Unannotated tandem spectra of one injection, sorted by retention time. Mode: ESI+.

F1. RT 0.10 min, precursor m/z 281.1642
57.070  13
84.081  31
121.030  54
122.033  40
123.029  34
127.090  12
149.022  574
150.026  826
151.028  999
158.998  12
198.082  20
205.082  62
206.089  98
207.091  222
219.014  13
239.149  16
246.141  17
281.163  391

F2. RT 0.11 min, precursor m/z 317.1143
86.096  63
128.958  24
162.142  48
215.950  37
234.914  43
244.075  26
246.228  76
256.964  448
257.972  34
258.072  89
258.135  27
272.105  96
289.105  28
299.250  29
300.150  61
300.176  29
300.257  36
317.117  999

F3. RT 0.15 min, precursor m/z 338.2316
59.062  999
60.065  178
60.083  219
88.113  40
148.899  37
149.022  67
233.164  41
237.120  39
254.152  43
255.160  33
278.962  41
279.091  71
279.156  68
280.096  66
296.207  42
303.166  38
320.187  34
321.251  55

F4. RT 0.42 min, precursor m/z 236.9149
120.081  19
136.940  547
138.938  999
236.916  402

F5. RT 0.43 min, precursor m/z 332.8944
136.940  999
234.917  776
332.894  350

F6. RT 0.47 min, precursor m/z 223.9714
59.052  61
73.066  379
117.090  27
129.070  20
131.106  187
133.087  26
134.058  23
145.123  27
150.027  45
151.094  25
152.072  37
165.112  32
175.133  19
189.155  35
205.955  20
205.971  29
207.159  687
223.972  999

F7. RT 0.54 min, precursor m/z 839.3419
425.138  335
453.169  999
839.345  160

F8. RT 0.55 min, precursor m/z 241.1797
54.993  52
98.975  999
137.096  124
140.001  584
151.985  78
158.996  237
159.031  164
163.144  53
165.129  54
180.977  169
181.027  123
181.178  38
187.152  38
200.023  93
200.061  165
205.158  86
223.165  155
241.177  655

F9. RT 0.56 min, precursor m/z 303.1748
57.071  13
69.072  13
81.070  14
87.027  27
116.052  27
116.058  15
130.048  15
136.938  23
142.159  47
144.013  18
154.161  23
157.102  13
162.021  23
183.121  41
200.150  360
268.211  13
286.146  150
303.173  999

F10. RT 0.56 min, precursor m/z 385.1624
59.061  581
59.068  256
119.048  636
134.021  193
137.044  146
138.937  147
223.971  312
255.103  266
303.104  218
303.136  326
324.980  300
325.109  225
325.153  150
350.243  390
368.186  559
368.255  999
368.274  320
368.322  320

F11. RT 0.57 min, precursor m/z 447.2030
59.062  69
105.067  35
119.087  49
133.063  999
225.121  43
267.168  58
279.125  193
297.132  349
388.203  44
393.270  41
393.285  124
411.179  85
411.193  33
411.289  46
416.215  92
429.189  678
429.299  72
430.195  70

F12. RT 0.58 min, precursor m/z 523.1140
109.076  28
301.138  23
425.137  999
425.937  11
441.115  21
441.139  11
455.164  30
463.095  28
523.115  158

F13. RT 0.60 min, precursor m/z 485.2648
71.061  300
99.087  6
124.990  10
283.179  17
284.180  13
292.123  6
353.184  8
365.106  8
417.213  9
425.119  16
456.239  9
467.143  7
468.348  29
483.723  7
485.262  999

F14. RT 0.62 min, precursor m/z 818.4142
105.071  11
119.085  81
135.078  19
267.120  16
281.139  52
295.118  18
387.178  255
397.209  10
404.208  146
415.211  999
432.239  539
453.156  15
818.409  303

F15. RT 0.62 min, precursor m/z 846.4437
119.085  119
135.080  40
281.139  91
295.118  26
397.199  30
413.896  11
415.212  999
432.238  512
846.444  227

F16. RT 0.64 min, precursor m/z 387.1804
69.034  27
77.039  37
83.048  36
105.070  999
119.047  36
119.084  24
121.064  172
129.057  26
133.065  23
147.064  40
173.126  34
175.015  372
231.083  38
267.125  107
275.071  79
281.102  59
331.132  957
369.213  39

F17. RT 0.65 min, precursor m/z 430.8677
83.052  10
105.074  16
107.089  11
119.085  23
129.057  65
133.065  999
147.069  31
151.078  76
263.134  17
279.121  244
297.136  903
413.189  23
415.214  92

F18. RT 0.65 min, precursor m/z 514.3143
83.088  11
99.089  8
100.112  113
119.085  54
135.079  12
281.141  15
415.210  110
453.148  8
454.164  26
454.187  8
512.656  7
514.318  999

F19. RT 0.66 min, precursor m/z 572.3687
72.081  12
89.108  43
133.086  15
141.137  11
156.078  13
157.146  10
158.165  999
371.226  45
449.356  12
513.180  33
528.183  10
537.408  17
572.371  254

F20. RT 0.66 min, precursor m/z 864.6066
119.087  160
135.083  91
281.140  131
297.138  235
298.137  161
415.217  857
416.221  999
417.225  287
432.213  132
432.242  415
433.234  470
434.252  144
449.244  331
450.167  248
453.162  249
453.179  208
454.186  129
847.568  101

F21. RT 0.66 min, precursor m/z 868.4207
451.724  13
452.727  11
453.167  999
454.171  948

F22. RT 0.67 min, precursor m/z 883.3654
437.196  16
453.168  999
454.173  17
455.170  10
469.165  234
883.371  250

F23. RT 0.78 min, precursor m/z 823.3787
409.170  192
437.194  999
453.169  52
454.169  39
455.169  76
823.382  568

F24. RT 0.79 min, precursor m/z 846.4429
119.085  81
135.080  22
281.139  60
295.119  14
397.201  16
415.212  999
432.239  331
846.445  187

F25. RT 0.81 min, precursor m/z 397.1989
91.055  18
107.085  18
115.052  20
117.069  17
119.086  999
133.065  100
135.082  59
145.104  15
159.120  20
171.114  20
173.094  16
199.109  28
217.120  15
247.129  21
263.129  116
277.100  17
315.126  20
380.318  33

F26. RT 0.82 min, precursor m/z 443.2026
59.062  222
88.112  28
107.082  21
119.085  999
120.087  45
133.067  29
135.079  90
147.116  70
157.052  22
184.072  21
291.125  29
309.139  36
313.121  36
360.962  44
383.063  45
383.177  20
398.189  51
398.216  72

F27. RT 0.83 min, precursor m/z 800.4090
119.085  86
135.079  20
281.137  42
313.119  87
369.183  495
386.210  259
397.200  18
415.210  999
432.238  258
437.199  11
453.159  15
454.169  13
783.404  12
800.412  280

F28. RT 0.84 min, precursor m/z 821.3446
407.142  120
407.179  142
437.193  202
453.169  999

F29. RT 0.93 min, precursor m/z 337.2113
59.063  999
123.078  14
133.064  75
144.093  16
159.116  46
165.059  23
187.114  36
221.119  16
236.136  11
254.157  39
278.183  18
279.090  99
291.270  16
301.221  39
319.189  16
319.227  11
319.260  54
319.301  11

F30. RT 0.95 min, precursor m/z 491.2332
59.063  159
119.086  10
134.068  8
135.079  17
136.087  11
177.134  13
265.102  8
280.121  8
339.186  11
340.188  25
409.150  17
409.176  12
430.943  8
431.193  20
447.171  10
456.245  33
474.271  18
491.231  999

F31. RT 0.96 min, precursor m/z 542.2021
184.074  32
239.047  14
337.023  35
413.054  121
469.119  610
525.181  999
525.358  22
525.410  20
542.210  279

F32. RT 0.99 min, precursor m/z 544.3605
88.113  157
102.129  8
129.105  7
261.116  7
266.165  7
301.139  9
470.116  26
471.106  8
471.129  45
484.178  10
484.226  7
488.128  12
491.111  7
509.267  7
509.336  14
527.183  86
527.214  6
544.364  999

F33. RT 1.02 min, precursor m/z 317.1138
83.086  9
111.117  11
119.086  7
127.113  10
137.139  7
149.142  7
151.114  7
236.253  7
246.241  15
256.967  20
257.010  7
263.232  11
264.237  29
281.255  46
282.251  186
299.267  7
300.260  115
317.115  999

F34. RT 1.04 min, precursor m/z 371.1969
59.063  654
129.055  31
133.066  21
157.096  43
175.012  46
185.131  50
203.129  15
221.148  18
221.156  30
231.085  18
239.131  15
268.262  170
268.981  16
315.135  191
353.326  13
354.158  27
354.216  13
371.196  999

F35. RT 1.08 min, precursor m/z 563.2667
59.064  17
267.174  11
268.169  14
285.167  30
459.178  14
462.190  14
502.920  10
545.434  10
546.320  15
563.269  999

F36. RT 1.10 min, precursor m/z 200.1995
54.988  55
54.994  19
57.073  12
71.951  18
88.080  12
98.976  999
99.007  19
116.107  21
140.002  201
154.087  13
158.995  111
159.032  138
183.098  29
200.201  666

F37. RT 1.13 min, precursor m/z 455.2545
59.062  378
88.111  6
119.084  5
394.947  7
414.283  7
453.715  8
455.255  999

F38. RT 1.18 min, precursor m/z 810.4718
184.073  70
263.130  16
397.201  179
414.222  9
625.532  7
751.405  9
776.490  10
793.535  20
793.565  8
807.886  7
810.474  999

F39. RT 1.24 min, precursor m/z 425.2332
88.121  57
99.043  70
133.064  999
135.081  182
159.115  118
177.127  149
187.110  134
249.115  118
275.162  101
291.159  498
337.150  69
338.193  69
352.108  70
365.196  107
365.270  71
379.237  73
407.338  75
425.228  567

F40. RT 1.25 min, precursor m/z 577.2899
57.073  43
59.062  76
59.071  32
89.063  40
133.078  130
277.209  47
278.206  94
281.289  95
388.284  56
419.186  58
448.270  119
517.315  128
560.364  67
560.389  417
577.286  999

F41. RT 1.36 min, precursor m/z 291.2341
67.052  32
89.058  73
99.047  77
133.065  89
151.074  142
151.096  237
159.024  49
185.151  157
186.009  53
199.157  163
200.139  55
255.203  999
255.218  339
273.221  761

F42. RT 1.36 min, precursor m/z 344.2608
98.984  54
153.066  44
174.993  40
177.095  51
215.019  45
233.036  67
250.995  61
251.048  56
255.213  39
291.271  41
303.144  42
309.281  83
327.009  77
327.077  999
327.168  65
327.205  77
327.288  76
344.263  484

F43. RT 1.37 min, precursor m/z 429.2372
59.061  123
60.067  45
88.119  73
125.093  22
133.067  141
153.022  24
279.123  33
296.275  17
331.252  36
331.283  36
383.337  115
412.204  79
429.243  999

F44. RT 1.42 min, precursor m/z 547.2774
59.063  97
119.085  106
125.001  23
133.064  25
133.087  53
147.079  25
165.089  32
184.072  280
185.083  28
247.203  24
292.231  44
335.265  28
403.233  44
404.238  94
413.193  32
529.363  45
530.379  603
547.276  999

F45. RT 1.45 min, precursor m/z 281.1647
84.083  15
93.035  14
121.029  40
122.029  27
126.097  11
149.023  540
150.026  747
151.028  999
160.999  17
198.120  14
203.050  14
205.085  43
206.089  77
207.091  183
239.155  18
239.186  12
265.012  19
281.168  356

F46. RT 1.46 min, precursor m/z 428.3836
59.064  74
88.115  47
263.131  52
266.311  21
267.163  999
277.127  21
285.182  38
308.193  25
327.184  344
327.208  102
368.222  31
372.179  25
383.209  56
387.223  56
392.318  38
411.180  39
411.214  58
411.296  48

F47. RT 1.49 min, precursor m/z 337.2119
59.063  999
84.080  12
133.070  12
236.145  22
277.219  12
279.080  16
279.101  56
319.286  13
320.207  13
320.238  13
337.211  540

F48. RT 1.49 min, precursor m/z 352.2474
59.062  70
74.097  999
89.057  58
95.086  15
127.085  69
149.026  75
149.054  56
167.132  79
197.105  64
251.185  318
269.130  25
279.099  102
293.146  105
335.198  84
335.268  168
335.288  56
335.302  182
352.249  684

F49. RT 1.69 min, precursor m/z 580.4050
104.107  11
184.073  133
301.142  118
302.143  123
302.304  45
504.345  44
522.352  999
563.322  13

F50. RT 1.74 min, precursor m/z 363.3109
59.064  172
89.062  172
133.084  313
149.020  86
151.098  87
190.162  33
195.122  999
251.051  486
281.177  158
310.260  187
322.268  127
328.276  299
346.259  66

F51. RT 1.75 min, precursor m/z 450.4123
59.062  295
60.083  18
71.085  19
88.112  830
349.190  85
377.140  44
391.144  67
391.293  89
415.320  35
433.148  141
433.166  71
433.197  118
433.226  94
433.267  330
433.343  141
450.417  999

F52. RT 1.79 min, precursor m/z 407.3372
88.113  232
88.122  109
89.056  82
89.122  357
129.102  331
133.085  101
149.018  124
149.028  107
195.133  81
224.062  131
239.146  920
279.164  146
325.248  105
347.166  54
347.196  163
361.254  111
389.334  172
407.340  999

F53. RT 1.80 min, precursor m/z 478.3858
59.059  7
59.070  7
74.094  29
88.112  526
102.130  34
135.113  10
167.987  44
184.049  23
420.272  35
425.379  17
443.395  89
461.222  18
461.249  91
461.283  18
478.387  999

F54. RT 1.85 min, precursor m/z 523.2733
59.063  158
104.106  50
105.111  14
125.001  12
184.073  268
185.077  74
340.298  21
505.338  68
505.358  51
521.602  11
521.700  13
523.267  999

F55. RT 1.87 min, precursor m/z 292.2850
57.073  44
71.086  30
89.060  422
107.071  999
118.083  39
124.083  20
149.020  11
209.061  13
274.223  45
275.111  45
275.134  45
275.261  806

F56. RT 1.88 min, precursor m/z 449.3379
59.063  396
171.152  31
193.154  45
228.201  12
255.126  34
353.277  20
361.018  20
432.310  44
449.340  999

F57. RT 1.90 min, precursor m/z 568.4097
104.108  19
184.073  110
492.343  54
510.357  999
568.410  193

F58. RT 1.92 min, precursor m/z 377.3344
59.063  184
99.096  22
149.018  27
149.029  102
154.932  41
217.049  115
217.055  82
256.966  999
261.041  342
317.014  59
319.194  59
336.206  61
342.304  198
342.318  41
360.260  21
360.316  190

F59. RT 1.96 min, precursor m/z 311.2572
93.067  28
95.088  25
97.105  26
123.116  26
127.090  20
137.137  21
149.022  27
159.122  36
195.171  23
210.111  48
219.209  54
221.119  58
237.222  83
269.156  25
293.222  30
293.291  19
294.201  159
311.258  999

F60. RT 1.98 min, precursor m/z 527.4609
89.061  154
90.063  28
133.086  311
134.089  90
177.112  154
178.115  60
221.139  45
222.142  21
239.148  46
283.175  35
284.179  29
327.202  914
328.206  999
510.409  373
525.755  34

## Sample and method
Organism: Homo sapiens
Strain: HuH-7_Lok
Treatment: BSA-oleate
Dose: 200 µM oleate for 24 h
Medium: delipidated serum DMEM
Material: HuH-7_Lok liver cell line cells
Genotype: PNPLA3 I148M variant overexpression
Dataset: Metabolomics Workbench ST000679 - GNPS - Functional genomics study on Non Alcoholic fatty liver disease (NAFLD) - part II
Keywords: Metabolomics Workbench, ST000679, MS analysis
